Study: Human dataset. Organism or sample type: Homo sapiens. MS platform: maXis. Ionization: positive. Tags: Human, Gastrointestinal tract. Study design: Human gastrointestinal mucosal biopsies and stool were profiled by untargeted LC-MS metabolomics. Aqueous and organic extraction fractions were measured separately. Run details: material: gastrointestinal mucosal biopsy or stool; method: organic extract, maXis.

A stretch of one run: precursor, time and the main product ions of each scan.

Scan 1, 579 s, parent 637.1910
147.090	91
239.003	56
336.962	404
393.014	430
394.016	69
469.031	72
525.083	383
526.086	102
581.137	999
582.139	313
583.140	46
637.188	297

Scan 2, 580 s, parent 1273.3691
581.135	348
582.138	98
637.189	999
638.191	350
639.193	63

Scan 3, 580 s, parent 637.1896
147.089	96
239.002	60
336.961	436
337.962	52
393.013	537
394.015	78
469.029	105
525.081	495
526.083	128
581.135	999
582.136	417
583.138	57
637.186	348

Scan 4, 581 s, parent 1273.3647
581.133	315
582.136	98
637.186	999
638.188	322
639.190	61

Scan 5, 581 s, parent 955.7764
393.012	61
525.080	89
581.132	650
582.135	191
583.138	40
637.185	999
638.187	364
639.190	71

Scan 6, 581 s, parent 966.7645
393.011	56
525.079	105
526.085	41
581.132	563
582.134	194
583.137	44
637.184	999
638.186	330
639.191	108
659.162	892
660.164	339
661.166	68

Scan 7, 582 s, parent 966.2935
393.025	78
525.095	160
581.151	665
582.153	219
637.205	999
638.209	422
639.210	62
659.183	932
660.185	422
661.188	98

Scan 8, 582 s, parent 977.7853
581.151	59
637.206	152
638.206	78
659.184	999
660.185	438
661.190	88

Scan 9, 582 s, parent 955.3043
336.967	52
393.027	94
525.096	129
526.097	57
581.150	616
582.150	174
583.153	45
637.203	999
638.208	303
639.209	102
659.177	70
660.181	46

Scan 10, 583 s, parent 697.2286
525.097	54
581.151	199
637.201	128
638.203	48
659.183	999
660.187	178
677.195	42

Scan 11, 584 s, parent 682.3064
101.063	119
149.010	116
158.954	118
178.939	121
184.059	190
224.043	141
228.087	116
336.997	160
393.054	221
394.058	244
516.041	116
521.919	114
526.139	208
527.147	162
581.195	481
582.195	999
583.194	322
637.251	415
638.253	468
639.258	317
640.254	112
643.237	157

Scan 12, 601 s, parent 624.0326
477.987	63
540.005	148
558.016	58
622.028	999
